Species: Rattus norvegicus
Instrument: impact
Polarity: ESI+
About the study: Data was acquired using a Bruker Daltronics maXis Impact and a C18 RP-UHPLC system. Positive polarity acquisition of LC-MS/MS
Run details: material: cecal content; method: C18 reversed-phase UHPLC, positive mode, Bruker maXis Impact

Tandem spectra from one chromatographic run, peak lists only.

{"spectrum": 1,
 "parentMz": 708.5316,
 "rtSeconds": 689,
 "peakList": [[117.0925, 955], [175.1365, 681], [388.2531, 537], [389.2587, 1000], [405.2540, 761], [409.2770, 790], [417.2750, 774], [446.2960, 796], [447.3018, 823], [463.3009, 565], [467.3221, 509], [475.3171, 847], [504.3400, 665], [505.3473, 831], [521.3400, 505], [563.3920, 827], [579.3839, 544], [621.4315, 576], [679.4776, 883], [695.4733, 666], [706.1579, 520], [706.8242, 595]]}

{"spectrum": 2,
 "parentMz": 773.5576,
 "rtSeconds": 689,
 "peakList": [[99.0837, 794], [115.0766, 538], [117.0932, 881], [133.0890, 513], [157.1266, 510], [175.1378, 814], [233.1792, 483], [375.2463, 398], [419.2703, 375], [461.3062, 421], [468.3159, 458], [504.3389, 394], [505.3373, 471], [681.4459, 400], [697.1647, 423], [726.5117, 497], [726.8369, 430], [769.8663, 439], [770.2052, 1000], [770.5390, 886], [770.8752, 490], [771.2118, 419]]}

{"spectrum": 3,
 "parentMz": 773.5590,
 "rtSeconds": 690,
 "peakList": [[99.0822, 491], [115.0784, 616], [117.0938, 800], [173.1007, 272], [175.1365, 428], [233.1824, 345], [395.2639, 283], [396.2527, 291], [447.3002, 390], [454.2961, 274], [482.3233, 374], [483.3176, 281], [490.3210, 348], [665.4575, 300], [679.4736, 285], [695.4658, 267], [726.1747, 311], [726.5110, 449], [726.8486, 281], [770.2012, 1000], [770.5369, 827], [770.8761, 621]]}

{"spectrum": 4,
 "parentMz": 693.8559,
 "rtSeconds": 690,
 "peakList": [[117.0940, 1000], [175.1363, 538], [361.2296, 492], [371.2497, 461], [380.2553, 469], [389.2608, 634], [395.2619, 571], [409.2755, 557], [419.2726, 695], [424.2843, 639], [438.3027, 460], [447.3058, 614], [453.3038, 650], [482.3263, 579], [505.3478, 638], [511.3500, 524], [535.3597, 671], [563.3900, 815], [593.4062, 493], [621.4307, 735], [651.4420, 521], [679.4742, 677]]}

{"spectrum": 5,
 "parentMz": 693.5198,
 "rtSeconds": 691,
 "peakList": [[99.0826, 539], [117.0933, 1000], [175.1378, 659], [389.2607, 758], [395.2605, 591], [409.2778, 558], [419.2721, 584], [424.2794, 568], [438.3007, 419], [447.3047, 813], [453.3031, 735], [467.3230, 548], [477.3107, 521], [482.3294, 444], [482.8265, 470], [496.3466, 429], [505.3432, 571], [511.3452, 472], [535.3609, 536], [563.3882, 576], [621.4329, 498], [679.4738, 578]]}

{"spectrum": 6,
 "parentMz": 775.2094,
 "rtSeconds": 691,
 "peakList": [[87.0472, 27], [99.0831, 34], [115.0789, 30], [117.0924, 56], [157.1263, 44], [173.1019, 27], [233.1791, 26], [367.2312, 26], [425.2713, 31], [438.3002, 24], [447.3035, 30], [468.3125, 30], [483.3173, 28], [490.3216, 26], [512.3360, 27], [570.3794, 29], [577.3906, 25], [628.4254, 26], [679.4719, 28], [726.5078, 28], [737.5172, 29], [775.2100, 1000]]}

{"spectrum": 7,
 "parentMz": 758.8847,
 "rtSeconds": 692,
 "peakList": [[115.0794, 334], [117.0928, 656], [133.0896, 408], [157.1266, 684], [175.1384, 587], [233.1795, 545], [389.2576, 313], [409.2789, 295], [410.2716, 263], [419.2709, 426], [424.2874, 333], [446.2920, 406], [475.3127, 315], [651.4412, 279], [711.4866, 372], [711.8440, 378], [712.5001, 268], [755.5217, 1000], [755.8723, 803], [756.1940, 729], [756.5264, 602], [756.8610, 411]]}

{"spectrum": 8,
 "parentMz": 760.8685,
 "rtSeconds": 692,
 "peakList": [[81.0331, 35], [99.0842, 56], [115.0790, 40], [117.0947, 81], [133.0903, 40], [157.1251, 64], [233.1808, 38], [388.2584, 54], [389.2578, 34], [395.2593, 38], [424.2824, 64], [446.2977, 62], [460.3159, 33], [463.2957, 34], [467.3244, 40], [497.3316, 46], [519.3484, 37], [651.4448, 31], [711.4957, 79], [711.8348, 77], [712.1682, 59], [760.8682, 1000]]}

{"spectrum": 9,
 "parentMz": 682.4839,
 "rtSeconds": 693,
 "peakList": [[117.0940, 59], [175.1390, 42], [233.1826, 34], [373.2497, 29], [380.2573, 38], [389.2609, 34], [402.2687, 26], [431.2867, 50], [438.2964, 29], [447.3068, 26], [460.3158, 38], [489.3389, 26], [491.3299, 40], [505.3424, 31], [563.3859, 38], [607.4167, 27], [621.4371, 27], [662.7988, 47], [663.1338, 37], [665.4575, 37], [679.4815, 68], [682.4835, 1000]]}

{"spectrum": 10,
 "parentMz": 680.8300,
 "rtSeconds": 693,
 "peakList": [[117.0935, 524], [157.1261, 290], [175.1356, 327], [186.1285, 284], [402.2715, 507], [431.2915, 348], [438.3007, 389], [447.2988, 478], [460.3119, 300], [467.3225, 315], [496.3425, 309], [505.3441, 419], [518.3560, 267], [549.3719, 326], [621.4254, 304], [665.4589, 267], [677.4767, 743], [677.8098, 1000], [678.1481, 552], [678.4781, 405], [678.7122, 360], [678.9702, 309]]}

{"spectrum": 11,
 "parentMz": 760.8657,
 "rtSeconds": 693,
 "peakList": [[99.0824, 30], [117.0923, 64], [157.1249, 56], [175.1379, 50], [395.2614, 34], [405.2536, 35], [409.2712, 34], [432.2821, 38], [433.2857, 32], [439.2828, 41], [447.2990, 35], [482.8292, 31], [497.3394, 46], [504.3497, 34], [505.3451, 34], [519.3490, 34], [526.3516, 32], [548.8737, 32], [555.3730, 49], [577.3848, 33], [711.8309, 75], [760.8691, 1000]]}

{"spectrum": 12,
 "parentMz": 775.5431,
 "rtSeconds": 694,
 "peakList": [[99.0827, 41], [117.0935, 70], [173.1038, 41], [177.1172, 39], [351.2310, 36], [380.2616, 37], [389.2599, 37], [432.2825, 36], [438.2987, 39], [438.8040, 36], [447.3034, 43], [467.3234, 42], [541.3600, 59], [563.3913, 37], [621.4304, 37], [665.4576, 36], [679.4764, 41], [697.4866, 43], [737.5142, 47], [738.5250, 43], [769.5103, 38], [775.5428, 1000]]}

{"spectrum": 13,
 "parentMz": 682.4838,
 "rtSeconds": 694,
 "peakList": [[117.0933, 32], [157.1273, 30], [175.1374, 29], [375.2462, 29], [389.2599, 39], [402.2708, 30], [409.2771, 30], [431.2943, 45], [433.2850, 38], [438.2980, 26], [447.3034, 46], [460.3093, 31], [467.3134, 31], [491.3284, 26], [518.3576, 24], [549.3698, 23], [563.3907, 28], [607.4160, 29], [621.4338, 25], [665.4600, 38], [679.4733, 46], [682.4819, 1000]]}

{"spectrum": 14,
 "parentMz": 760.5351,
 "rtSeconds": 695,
 "peakList": [[87.0453, 22], [99.0822, 30], [115.0784, 21], [117.0940, 36], [157.1259, 31], [175.1371, 25], [186.1293, 20], [233.1794, 21], [389.2598, 21], [403.2610, 21], [409.2738, 24], [432.2876, 21], [439.2919, 25], [447.3035, 37], [468.3122, 20], [490.3231, 40], [519.3484, 28], [548.3662, 27], [621.4269, 26], [712.1652, 27], [737.5204, 22], [760.5353, 1000]]}

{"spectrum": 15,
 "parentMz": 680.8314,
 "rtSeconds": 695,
 "peakList": [[117.0936, 920], [175.1382, 652], [389.2599, 791], [409.2752, 682], [431.2915, 677], [433.2842, 587], [447.3047, 1000], [460.3140, 763], [489.3348, 891], [491.3266, 759], [496.3415, 625], [505.3435, 613], [518.3526, 655], [549.3727, 640], [607.4202, 617], [621.4321, 611], [665.4592, 937], [677.4753, 731], [677.8137, 793], [678.1415, 516], [678.4728, 514], [678.7188, 582]]}

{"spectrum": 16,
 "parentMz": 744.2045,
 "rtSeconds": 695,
 "peakList": [[89.0620, 185], [99.0835, 319], [117.0936, 443], [157.1283, 208], [175.1378, 221], [177.1188, 189], [389.2576, 215], [409.2759, 174], [424.2900, 217], [482.3221, 186], [593.4000, 204], [651.4482, 184], [696.8260, 198], [697.1584, 291], [697.4930, 216], [709.4806, 180], [739.4979, 177], [740.8500, 568], [741.1840, 1000], [741.5193, 518], [741.8501, 384], [742.1860, 207]]}

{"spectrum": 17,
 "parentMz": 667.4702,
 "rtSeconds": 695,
 "peakList": [[99.0837, 41], [115.0787, 36], [117.0934, 106], [158.9682, 61], [175.1384, 40], [226.9584, 110], [313.2102, 47], [389.2582, 52], [409.2754, 57], [437.2882, 44], [447.3065, 52], [466.3201, 45], [467.3171, 77], [467.8208, 38], [505.3499, 55], [621.4342, 47], [648.1208, 164], [648.4525, 99], [648.7945, 76], [663.8022, 65], [664.1406, 66], [667.4697, 1000]]}

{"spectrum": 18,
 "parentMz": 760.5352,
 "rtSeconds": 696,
 "peakList": [[87.0449, 21], [99.0817, 23], [117.0942, 53], [151.0899, 27], [157.1265, 25], [175.1376, 25], [373.2488, 21], [389.2647, 24], [403.2640, 41], [410.2699, 21], [432.2887, 21], [447.3055, 26], [460.3159, 24], [467.3204, 24], [490.3275, 32], [505.3471, 23], [621.4335, 28], [679.4824, 29], [711.4995, 23], [725.4931, 24], [737.5180, 25], [760.5344, 1000]]}

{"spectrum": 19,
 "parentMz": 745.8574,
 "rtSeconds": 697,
 "peakList": [[87.0452, 21], [99.0825, 28], [117.0932, 28], [157.1262, 25], [175.1370, 39], [233.1805, 24], [409.2796, 23], [424.2807, 22], [439.2919, 22], [446.2921, 29], [447.3031, 24], [467.3207, 22], [468.3067, 26], [482.3258, 21], [505.3456, 37], [563.3877, 21], [621.4353, 20], [696.8263, 46], [697.1639, 36], [697.4891, 31], [739.4968, 24], [745.8584, 1000]]}

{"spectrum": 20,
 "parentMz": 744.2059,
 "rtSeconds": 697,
 "peakList": [[87.0455, 330], [117.0942, 604], [175.1376, 645], [186.1289, 332], [233.1815, 397], [431.2906, 355], [438.2995, 427], [439.2913, 374], [447.3054, 404], [449.2760, 374], [453.3024, 374], [467.3164, 380], [468.3101, 433], [497.3318, 325], [505.3471, 368], [651.4462, 529], [696.8259, 323], [697.1605, 457], [697.4870, 377], [740.8566, 691], [741.1852, 1000], [741.5150, 868]]}

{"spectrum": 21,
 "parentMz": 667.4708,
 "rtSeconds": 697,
 "peakList": [[115.0778, 36], [117.0944, 49], [175.1396, 43], [226.9571, 72], [351.2367, 41], [389.2612, 51], [409.2783, 58], [438.3004, 41], [438.7993, 41], [447.3036, 95], [467.3181, 60], [467.8175, 39], [496.3413, 38], [496.8385, 29], [505.3484, 64], [525.3660, 46], [563.3897, 49], [621.4385, 70], [648.1261, 63], [648.4546, 49], [648.7950, 55], [667.4711, 1000]]}

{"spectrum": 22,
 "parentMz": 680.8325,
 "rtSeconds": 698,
 "peakList": [[117.0938, 884], [157.1251, 630], [175.1384, 609], [186.1296, 532], [375.2470, 576], [389.2624, 694], [402.2686, 665], [409.2779, 735], [431.2917, 798], [433.2894, 753], [438.2995, 719], [447.3020, 810], [460.3122, 628], [467.3203, 601], [489.3341, 800], [491.3309, 774], [505.3460, 686], [549.3752, 600], [563.3891, 598], [607.4161, 531], [621.4334, 1000], [665.4576, 744]]}

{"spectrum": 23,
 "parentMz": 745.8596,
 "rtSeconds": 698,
 "peakList": [[87.0467, 23], [117.0945, 74], [157.1259, 28], [175.1371, 29], [389.2632, 28], [391.2428, 23], [410.2716, 30], [433.2882, 23], [438.3033, 29], [439.2849, 33], [447.3012, 42], [468.3159, 27], [482.3241, 24], [497.3343, 29], [505.3463, 26], [526.3519, 39], [555.3852, 35], [621.4308, 48], [679.4755, 25], [697.1613, 40], [737.5223, 26], [745.8604, 1000]]}

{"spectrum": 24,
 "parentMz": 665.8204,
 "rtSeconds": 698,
 "peakList": [[117.0945, 365], [158.9685, 271], [175.1366, 251], [186.1299, 249], [226.9582, 398], [313.2055, 158], [331.2165, 173], [380.2540, 269], [389.2615, 256], [409.2758, 342], [438.3012, 386], [447.3050, 498], [467.3194, 296], [505.3464, 388], [525.3674, 211], [563.3895, 343], [621.4323, 388], [622.4384, 164], [662.7987, 1000], [663.1364, 821], [663.4709, 861], [663.7986, 332]]}

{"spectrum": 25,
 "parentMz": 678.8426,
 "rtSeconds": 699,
 "peakList": [[117.0938, 925], [157.1258, 488], [175.1373, 508], [351.2333, 458], [373.2492, 453], [389.2618, 673], [402.2717, 472], [409.2778, 543], [431.2927, 742], [433.2882, 572], [438.2975, 559], [447.3028, 1000], [460.3100, 457], [467.3226, 456], [489.3347, 597], [491.3309, 625], [505.3467, 554], [549.3752, 556], [563.3923, 616], [607.4161, 560], [621.4359, 572], [665.4637, 522]]}

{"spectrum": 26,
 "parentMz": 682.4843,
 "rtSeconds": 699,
 "peakList": [[117.0943, 27], [375.2453, 27], [380.2572, 26], [389.2612, 36], [402.2715, 29], [409.2805, 22], [431.2916, 36], [433.2898, 26], [438.2993, 32], [447.3037, 43], [460.3138, 42], [467.3222, 31], [489.3306, 29], [491.3306, 23], [505.3445, 31], [549.3769, 32], [563.3942, 24], [607.4156, 27], [621.4330, 37], [665.4573, 28], [679.4785, 39], [682.4842, 1000]]}

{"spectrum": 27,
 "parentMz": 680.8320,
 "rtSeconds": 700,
 "peakList": [[117.0950, 1000], [175.1387, 535], [373.2471, 524], [375.2443, 897], [380.2578, 515], [389.2610, 630], [402.2695, 736], [409.2778, 843], [431.2893, 828], [433.2865, 856], [438.3015, 797], [447.3059, 947], [460.3165, 766], [460.8173, 549], [489.3389, 594], [491.3307, 643], [505.3490, 729], [549.3733, 680], [563.3913, 736], [607.4171, 524], [621.4343, 547], [665.4658, 704]]}

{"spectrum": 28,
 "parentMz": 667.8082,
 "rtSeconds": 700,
 "peakList": [[117.0931, 47], [175.1381, 26], [186.1303, 26], [226.9575, 33], [233.1812, 30], [331.2194, 28], [351.2382, 31], [380.2560, 46], [389.2595, 56], [409.2767, 43], [438.2978, 49], [438.8001, 36], [447.3055, 81], [467.3233, 53], [467.8235, 26], [496.3430, 60], [496.8472, 31], [505.3453, 54], [525.3644, 27], [563.3913, 50], [621.4359, 60], [667.8071, 1000]]}

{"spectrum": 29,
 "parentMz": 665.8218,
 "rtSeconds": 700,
 "peakList": [[117.0938, 596], [175.1369, 325], [186.1310, 264], [226.9577, 472], [313.2079, 333], [380.2582, 475], [389.2599, 717], [409.2739, 416], [438.3018, 659], [447.3033, 1000], [467.3238, 629], [467.8202, 302], [496.3434, 434], [496.8503, 278], [505.3491, 637], [506.3491, 288], [525.3644, 364], [563.3898, 627], [621.4343, 609], [662.8000, 740], [663.1351, 701], [663.4686, 654]]}

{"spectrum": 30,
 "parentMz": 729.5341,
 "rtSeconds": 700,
 "peakList": [[117.0931, 780], [157.1073, 323], [157.1263, 380], [175.1375, 394], [186.1297, 395], [226.9561, 458], [405.2589, 418], [463.3011, 379], [475.3197, 633], [482.3270, 340], [504.3384, 348], [505.3506, 402], [563.3919, 481], [621.4335, 330], [679.4812, 329], [682.1354, 330], [682.4862, 610], [682.8170, 479], [726.1769, 982], [726.5128, 1000], [726.8489, 546], [727.1848, 485]]}

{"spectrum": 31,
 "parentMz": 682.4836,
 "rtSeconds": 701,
 "peakList": [[117.0933, 37], [175.1393, 20], [186.1311, 19], [375.2464, 28], [380.2580, 21], [389.2604, 26], [402.2704, 27], [409.2737, 29], [431.2936, 36], [433.2924, 27], [438.2995, 28], [447.3028, 37], [460.3135, 25], [467.3218, 24], [489.3328, 28], [491.3297, 30], [505.3494, 29], [563.3897, 19], [621.4329, 29], [665.4620, 29], [679.4786, 37], [682.4839, 1000]]}

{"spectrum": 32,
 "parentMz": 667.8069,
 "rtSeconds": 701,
 "peakList": [[117.0939, 40], [175.1381, 25], [186.1285, 20], [226.9579, 30], [313.2060, 23], [331.2193, 23], [371.2537, 19], [380.2568, 35], [389.2601, 40], [409.2789, 48], [409.7776, 20], [438.3011, 53], [438.8065, 22], [447.3041, 63], [467.3218, 48], [467.8217, 30], [496.3426, 31], [505.3445, 52], [525.3631, 22], [563.3912, 49], [621.4363, 43], [667.8077, 1000]]}

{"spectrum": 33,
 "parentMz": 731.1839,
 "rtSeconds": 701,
 "peakList": [[99.0839, 22], [117.0949, 26], [157.1251, 29], [158.9691, 22], [186.1290, 25], [226.9587, 31], [380.2532, 23], [389.2634, 27], [405.2482, 26], [409.2784, 32], [417.2724, 31], [446.2944, 25], [447.2985, 35], [467.3184, 27], [475.3189, 36], [505.3500, 28], [533.3574, 36], [637.4290, 22], [679.4713, 39], [682.1498, 23], [682.4821, 37], [731.1837, 1000]]}

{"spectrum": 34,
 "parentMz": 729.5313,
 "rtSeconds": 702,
 "peakList": [[87.0478, 351], [117.0933, 1000], [157.1266, 610], [175.1375, 532], [389.2615, 366], [417.2800, 369], [438.2997, 436], [446.3006, 642], [447.3031, 481], [463.3018, 414], [467.3197, 399], [475.3207, 366], [505.3498, 484], [533.3640, 381], [533.8690, 457], [637.4240, 477], [679.4823, 442], [682.1454, 505], [682.4816, 659], [726.1766, 718], [726.5090, 756], [726.8454, 495]]}

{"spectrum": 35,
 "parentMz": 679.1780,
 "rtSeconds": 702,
 "peakList": [[117.0943, 1000], [175.1375, 761], [375.2458, 560], [389.2606, 565], [402.2712, 510], [409.2772, 658], [431.2911, 763], [433.2894, 823], [438.2985, 423], [447.3031, 711], [460.3127, 659], [489.3356, 567], [489.8377, 441], [491.3307, 506], [496.3441, 569], [505.3471, 720], [518.3514, 426], [549.3727, 445], [563.3908, 556], [607.4200, 557], [621.4311, 641], [665.4608, 714]]}

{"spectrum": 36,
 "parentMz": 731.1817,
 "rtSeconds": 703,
 "peakList": [[99.0839, 26], [117.0943, 38], [175.1379, 33], [226.9558, 25], [388.2549, 35], [389.2625, 24], [409.2770, 34], [417.2763, 35], [446.2999, 35], [447.3011, 41], [489.3365, 23], [504.3387, 35], [505.3467, 32], [533.3610, 30], [563.3885, 25], [621.4299, 25], [679.4738, 32], [682.1510, 28], [682.4810, 28], [682.8174, 23], [695.4737, 25], [731.1829, 1000]]}

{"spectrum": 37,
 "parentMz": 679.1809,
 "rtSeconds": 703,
 "peakList": [[117.0939, 768], [373.2476, 602], [375.2449, 521], [380.2589, 637], [389.2615, 651], [402.2658, 617], [409.2793, 803], [431.2898, 686], [433.2866, 762], [438.3008, 796], [447.3041, 1000], [460.3144, 927], [467.3218, 571], [489.3321, 505], [491.3319, 644], [505.3463, 920], [518.3586, 601], [563.3925, 766], [607.4209, 656], [621.4325, 765], [665.4611, 581], [677.4449, 444]]}

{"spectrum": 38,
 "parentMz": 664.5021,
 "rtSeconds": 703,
 "peakList": [[117.0939, 548], [175.1381, 309], [186.1284, 242], [226.9569, 209], [233.1803, 281], [371.2500, 330], [380.2565, 398], [380.7552, 251], [389.2596, 720], [409.2763, 623], [409.7789, 263], [438.3004, 626], [438.7980, 228], [447.3026, 1000], [467.3224, 547], [467.8213, 333], [496.3419, 421], [496.8404, 206], [505.3450, 514], [525.3654, 253], [563.3912, 619], [621.4348, 591]]}

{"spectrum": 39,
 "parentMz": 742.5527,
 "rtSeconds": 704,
 "peakList": [[117.0927, 802], [175.1377, 1000], [233.1808, 851], [380.2523, 692], [389.2605, 775], [391.2407, 736], [409.2790, 821], [410.2679, 646], [438.2993, 916], [439.2908, 880], [447.3028, 782], [467.3207, 811], [468.3142, 636], [496.3414, 687], [497.3312, 841], [505.3462, 778], [526.3525, 597], [679.4768, 657], [682.8196, 653], [716.5112, 717], [737.5196, 771], [740.5128, 657]]}

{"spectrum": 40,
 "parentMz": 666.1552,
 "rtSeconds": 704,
 "peakList": [[117.0933, 582], [157.1263, 278], [175.1370, 398], [186.1295, 271], [233.1791, 285], [313.2057, 265], [351.2332, 307], [371.2507, 286], [380.2550, 519], [389.2616, 604], [409.2787, 684], [409.7800, 311], [438.2988, 579], [438.8014, 401], [447.3036, 1000], [467.3222, 646], [467.8234, 310], [496.3423, 465], [505.3452, 665], [525.3661, 300], [563.3904, 668], [621.4301, 822]]}

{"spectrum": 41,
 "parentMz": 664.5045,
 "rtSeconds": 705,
 "peakList": [[117.0947, 637], [175.1364, 488], [186.1304, 461], [233.1820, 368], [313.2066, 378], [331.2153, 358], [380.2584, 552], [380.7592, 361], [389.2585, 990], [409.2777, 835], [409.7822, 310], [438.3010, 731], [447.3036, 876], [467.3215, 687], [467.8259, 310], [496.3412, 569], [496.8478, 334], [505.3476, 845], [525.3664, 407], [563.3896, 892], [621.4308, 1000], [622.4384, 335]]}

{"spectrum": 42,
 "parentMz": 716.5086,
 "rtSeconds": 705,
 "peakList": [[117.0927, 64], [226.9596, 34], [380.2552, 30], [409.2785, 51], [419.2751, 47], [438.3032, 39], [447.3074, 36], [453.3043, 55], [453.8094, 30], [477.3172, 35], [505.3474, 32], [511.8488, 29], [535.3627, 31], [540.3721, 30], [593.4049, 36], [651.4462, 47], [667.4715, 39], [667.8112, 74], [668.1479, 36], [679.4775, 45], [696.8182, 41], [716.5068, 1000]]}

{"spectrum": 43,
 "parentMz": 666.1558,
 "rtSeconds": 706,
 "peakList": [[99.0826, 290], [117.0938, 712], [175.1385, 490], [186.1299, 360], [226.9575, 331], [371.2501, 293], [380.2559, 490], [389.2604, 838], [409.2786, 618], [409.7794, 292], [438.3001, 876], [438.8054, 317], [447.3022, 1000], [467.3219, 737], [467.8223, 384], [496.3423, 507], [496.8474, 404], [505.3475, 940], [525.3660, 374], [563.3874, 764], [621.4332, 711], [622.4428, 321]]}

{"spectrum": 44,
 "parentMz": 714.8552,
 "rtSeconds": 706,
 "peakList": [[99.0828, 424], [117.0940, 314], [366.2379, 354], [389.2617, 476], [424.2835, 308], [438.3017, 312], [447.3010, 298], [453.3047, 301], [467.3228, 342], [482.3235, 409], [505.3470, 455], [511.3452, 318], [563.3956, 373], [593.4093, 386], [621.4275, 290], [667.8165, 545], [668.1487, 370], [679.4771, 447], [711.5009, 1000], [711.8330, 489], [712.1745, 812], [712.4969, 372]]}

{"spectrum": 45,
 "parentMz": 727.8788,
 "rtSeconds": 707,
 "peakList": [[87.0462, 589], [99.0819, 535], [117.0935, 1000], [175.1383, 809], [191.1348, 411], [313.2070, 391], [380.2597, 386], [389.2579, 388], [405.2602, 505], [438.2971, 624], [446.2961, 483], [447.3051, 812], [463.2975, 442], [467.3197, 581], [475.3210, 604], [504.3354, 388], [505.3463, 576], [621.4320, 616], [637.4288, 432], [679.4738, 561], [725.5063, 383], [725.8298, 386]]}

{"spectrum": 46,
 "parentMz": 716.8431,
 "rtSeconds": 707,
 "peakList": [[117.0934, 50], [157.1077, 55], [157.1276, 51], [175.1390, 60], [380.2540, 54], [395.2654, 45], [409.2756, 75], [419.2692, 50], [424.7834, 52], [438.3023, 74], [447.3055, 51], [453.3099, 58], [467.3204, 49], [482.3242, 48], [482.8282, 61], [505.3496, 40], [593.4059, 50], [651.4431, 44], [667.4706, 62], [667.8004, 60], [697.1654, 45], [716.8419, 1000]]}

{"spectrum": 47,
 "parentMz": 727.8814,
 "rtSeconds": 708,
 "peakList": [[99.0826, 529], [115.0772, 755], [117.0941, 663], [175.1392, 811], [380.2593, 535], [389.2627, 613], [405.2597, 512], [409.2798, 630], [417.2729, 564], [446.2916, 752], [447.3055, 865], [463.2999, 533], [475.3178, 1000], [504.3422, 672], [505.3492, 682], [533.3646, 453], [563.3897, 753], [621.4354, 639], [679.4731, 732], [695.4763, 575], [725.5070, 488], [726.1644, 512]]}

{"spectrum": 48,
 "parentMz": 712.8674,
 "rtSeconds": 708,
 "peakList": [[117.0943, 1000], [175.1377, 636], [233.1828, 449], [380.2551, 549], [389.2599, 713], [395.2589, 438], [409.2740, 675], [419.2723, 547], [424.2876, 924], [438.3032, 409], [453.3065, 489], [467.3206, 556], [482.3279, 742], [505.3487, 566], [511.3483, 514], [621.4352, 602], [651.4448, 585], [667.4699, 547], [667.8101, 738], [668.1479, 648], [679.4718, 436], [709.4843, 438]]}

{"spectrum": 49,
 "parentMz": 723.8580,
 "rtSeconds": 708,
 "peakList": [[87.0465, 135], [99.0821, 108], [117.0939, 283], [157.1286, 131], [158.9680, 103], [175.1365, 178], [359.2350, 108], [389.2623, 98], [405.2572, 124], [409.2774, 197], [438.3039, 124], [447.3106, 184], [463.2954, 136], [475.3210, 110], [505.3450, 162], [533.3568, 108], [667.4756, 962], [667.8092, 1000], [668.1467, 582], [668.4763, 374], [685.4550, 214], [686.4565, 103]]}

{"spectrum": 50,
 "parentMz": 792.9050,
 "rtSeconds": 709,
 "peakList": [[99.0829, 323], [115.0792, 273], [117.0923, 516], [157.1268, 225], [226.9572, 420], [233.1822, 201], [352.2229, 247], [388.2558, 253], [419.2705, 233], [439.7893, 205], [497.3322, 319], [621.4443, 251], [667.4759, 380], [667.8108, 448], [682.5038, 211], [745.8555, 295], [746.1970, 311], [767.5362, 333], [789.5529, 385], [789.8808, 1000], [790.2204, 663], [790.5458, 239]]}

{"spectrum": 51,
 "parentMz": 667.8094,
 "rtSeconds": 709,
 "peakList": [[117.0947, 40], [175.1375, 31], [186.1300, 21], [313.2069, 26], [351.2351, 27], [371.2502, 20], [380.2575, 41], [389.2621, 53], [409.2791, 58], [409.7789, 23], [438.3014, 56], [438.8025, 29], [447.3048, 70], [467.3218, 56], [467.8242, 26], [496.3459, 40], [505.3484, 49], [525.3636, 30], [563.3901, 54], [621.4357, 55], [622.4399, 22], [667.8091, 1000]]}

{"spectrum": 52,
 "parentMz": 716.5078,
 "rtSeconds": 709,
 "peakList": [[117.0938, 25], [157.1245, 25], [175.1383, 26], [361.2305, 24], [395.2667, 21], [419.2720, 35], [424.2847, 29], [438.3007, 34], [447.3044, 46], [453.3061, 35], [453.8108, 21], [467.3221, 32], [477.3172, 24], [482.3299, 33], [511.3489, 24], [563.3906, 26], [621.4364, 30], [667.4775, 22], [667.8085, 36], [679.4799, 24], [709.4804, 28], [716.5096, 1000]]}

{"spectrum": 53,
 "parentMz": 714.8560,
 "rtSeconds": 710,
 "peakList": [[117.0942, 792], [175.1393, 769], [380.2570, 578], [395.2633, 877], [424.2863, 877], [438.3004, 864], [447.3077, 699], [453.3028, 850], [477.3156, 592], [482.3261, 1000], [505.3513, 735], [511.3493, 820], [535.3637, 669], [621.4361, 732], [651.4462, 782], [667.4785, 728], [667.8114, 873], [668.1428, 658], [679.4842, 647], [709.4931, 607], [711.5023, 633], [711.8412, 754]]}

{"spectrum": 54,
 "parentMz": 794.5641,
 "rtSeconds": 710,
 "peakList": [[87.0459, 30], [117.0929, 58], [133.0897, 35], [151.0891, 43], [157.1261, 49], [175.1392, 25], [226.9567, 52], [424.2848, 30], [483.3268, 35], [489.3356, 25], [511.3542, 28], [533.3640, 28], [570.3811, 39], [667.4891, 25], [667.8058, 27], [679.4733, 31], [716.1716, 38], [737.5139, 30], [745.5234, 50], [745.8556, 49], [746.1855, 36], [794.5607, 1000]]}

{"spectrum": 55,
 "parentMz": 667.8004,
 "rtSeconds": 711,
 "peakList": [[117.0924, 37], [175.1357, 26], [313.2042, 25], [331.2155, 17], [351.2303, 18], [380.2511, 35], [380.7544, 21], [389.2569, 58], [409.2744, 52], [438.2933, 50], [438.7979, 20], [447.2982, 57], [467.3153, 51], [467.8167, 23], [496.3365, 37], [496.8411, 17], [505.3416, 50], [525.3563, 33], [554.3818, 21], [563.3829, 43], [621.4265, 47], [667.7994, 1000]]}

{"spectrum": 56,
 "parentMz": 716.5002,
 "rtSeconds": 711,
 "peakList": [[117.0924, 48], [157.1249, 25], [366.2386, 29], [409.2736, 25], [419.2682, 28], [424.2805, 34], [424.7811, 27], [438.2957, 41], [447.2998, 42], [453.3013, 25], [467.3211, 34], [496.3359, 28], [505.3410, 35], [511.3418, 31], [540.3635, 35], [593.3965, 25], [621.4264, 30], [651.4386, 26], [667.7972, 33], [679.4675, 31], [709.4794, 29], [716.4995, 1000]]}

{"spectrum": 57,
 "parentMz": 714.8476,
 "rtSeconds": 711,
 "peakList": [[117.0924, 609], [157.1255, 612], [175.1363, 612], [389.2589, 514], [409.2702, 562], [419.2674, 595], [424.2785, 609], [438.2923, 585], [447.3012, 1000], [453.2995, 604], [467.3129, 456], [477.3135, 548], [482.3240, 647], [505.3446, 508], [511.3433, 518], [535.3501, 490], [563.3813, 640], [621.4323, 476], [667.4694, 535], [679.4730, 816], [680.4716, 458], [709.4824, 549]]}

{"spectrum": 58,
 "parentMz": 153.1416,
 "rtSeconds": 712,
 "peakList": [[96.0822, 132], [98.0862, 51], [111.0922, 64], [125.1081, 98], [153.1405, 1000]]}

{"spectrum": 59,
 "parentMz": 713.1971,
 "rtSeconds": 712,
 "peakList": [[117.0930, 1000], [175.1351, 652], [361.2252, 474], [389.2568, 536], [395.2592, 542], [409.2734, 664], [424.2797, 502], [438.2928, 739], [447.3014, 745], [453.2989, 630], [467.3132, 516], [477.3088, 612], [482.3223, 746], [505.3426, 612], [511.3457, 499], [535.3552, 471], [563.3829, 517], [621.4241, 555], [651.4345, 488], [667.4649, 604], [679.4733, 615], [709.4854, 545]]}

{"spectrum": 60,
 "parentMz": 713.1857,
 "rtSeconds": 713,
 "peakList": [[117.0912, 1000], [175.1330, 730], [233.1763, 428], [380.2461, 507], [389.2513, 626], [395.2528, 550], [419.2624, 529], [424.2715, 719], [438.2887, 798], [447.2932, 831], [453.2932, 605], [467.3087, 465], [477.3061, 480], [482.3188, 622], [496.3311, 525], [505.3374, 672], [563.3792, 509], [593.3863, 450], [621.4146, 499], [667.7900, 505], [679.4593, 708], [709.4721, 567]]}

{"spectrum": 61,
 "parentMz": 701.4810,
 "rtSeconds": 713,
 "peakList": [[90.9766, 45], [99.0810, 40], [115.0758, 41], [117.0909, 80], [157.1232, 46], [158.9655, 79], [175.1328, 40], [226.9512, 123], [375.2332, 43], [431.2791, 43], [433.2754, 41], [447.2927, 68], [460.3045, 46], [489.3256, 53], [505.3348, 45], [607.4118, 45], [665.4437, 53], [679.4564, 61], [682.1301, 92], [682.4604, 82], [698.4496, 43], [701.4773, 1000]]}

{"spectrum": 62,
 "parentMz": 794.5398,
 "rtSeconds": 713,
 "peakList": [[99.0804, 24], [117.0897, 50], [151.0875, 28], [173.1011, 27], [175.1330, 32], [215.1478, 27], [226.9528, 44], [313.1974, 27], [409.2740, 34], [431.2760, 25], [439.2834, 25], [447.2916, 43], [460.2996, 34], [467.3132, 30], [482.3221, 23], [496.3419, 45], [667.4491, 30], [716.1525, 26], [716.4918, 43], [745.8427, 51], [746.1749, 35], [794.5380, 1000]]}

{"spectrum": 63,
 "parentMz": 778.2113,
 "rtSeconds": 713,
 "peakList": [[99.0809, 345], [115.0762, 385], [117.0912, 635], [157.1222, 601], [175.1315, 611], [226.9524, 314], [389.2519, 314], [432.2711, 329], [438.2948, 337], [447.2931, 329], [453.2956, 341], [461.2940, 433], [490.3153, 353], [555.3679, 321], [681.4362, 359], [701.8124, 311], [730.8360, 671], [731.1639, 1000], [731.4993, 659], [774.8577, 536], [775.1962, 982], [775.5188, 482]]}
